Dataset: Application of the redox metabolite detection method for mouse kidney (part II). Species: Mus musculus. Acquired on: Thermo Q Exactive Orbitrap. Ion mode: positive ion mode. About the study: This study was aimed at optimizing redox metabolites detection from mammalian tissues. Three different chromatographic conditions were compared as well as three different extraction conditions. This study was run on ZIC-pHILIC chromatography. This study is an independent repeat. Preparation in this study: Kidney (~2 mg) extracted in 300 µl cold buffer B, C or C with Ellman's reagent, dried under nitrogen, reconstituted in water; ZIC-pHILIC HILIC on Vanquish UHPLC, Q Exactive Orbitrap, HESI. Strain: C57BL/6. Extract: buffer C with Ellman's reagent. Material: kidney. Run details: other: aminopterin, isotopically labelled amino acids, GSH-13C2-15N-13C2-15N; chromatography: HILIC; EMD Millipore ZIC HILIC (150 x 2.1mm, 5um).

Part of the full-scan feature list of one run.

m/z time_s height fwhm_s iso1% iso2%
74.096 5 9.0e7 12 - -
74.096 17 6.4e7 6 0 -
74.096 25 6.6e7 15 - -
74.096 31 5.4e7 21 - -
74.096 53 3.8e7 13 - -
130.159 59 2.8e6 87 - -
74.096 62 3.4e7 12 - -
74.096 76 3.1e7 21 - -
74.096 95 2.5e7 10 - -
74.097 100 2.2e7 9 - -
385.273 104 5.6e6 6 27 -
884.544 104 5.0e6 6 61 -
836.544 104 3.3e6 7 53 -
577.519 104 2.8e6 6 41 -
912.575 104 1.7e6 6 - -
337.273 104 1.4e6 6 - -
812.544 106 6.0e6 7 49 10
784.513 106 2.5e6 9 49 15
808.513 106 1.7e6 10 49 -
904.590 106 1.3e6 9 50 -
627.535 106 1.2e6 9 40 -
531.408 107 2.3e6 7 25 -
788.521 107 1.2e6 12 37 -
832.584 109 1.4e7 17 47 -
764.522 109 5.3e6 12 42 -
740.522 109 5.2e6 17 46 25
768.553 109 5.1e6 19 47 -
766.537 109 5.0e6 13 48 -
790.538 109 3.5e6 12 50 -
89.729 109 3.2e6 17 10 -
748.527 109 3.2e6 13 51 -
774.542 109 2.3e6 13 49 -
772.528 109 1.6e6 9 46 -
806.490 109 1.3e6 10 - -
830.569 110 1.3e7 16 49 -
816.590 110 1.1e7 16 54 -
836.614 110 8.9e6 17 48 14
804.554 110 6.0e6 14 60 -
854.568 110 3.2e6 12 53 -
814.575 110 2.8e6 16 63 -
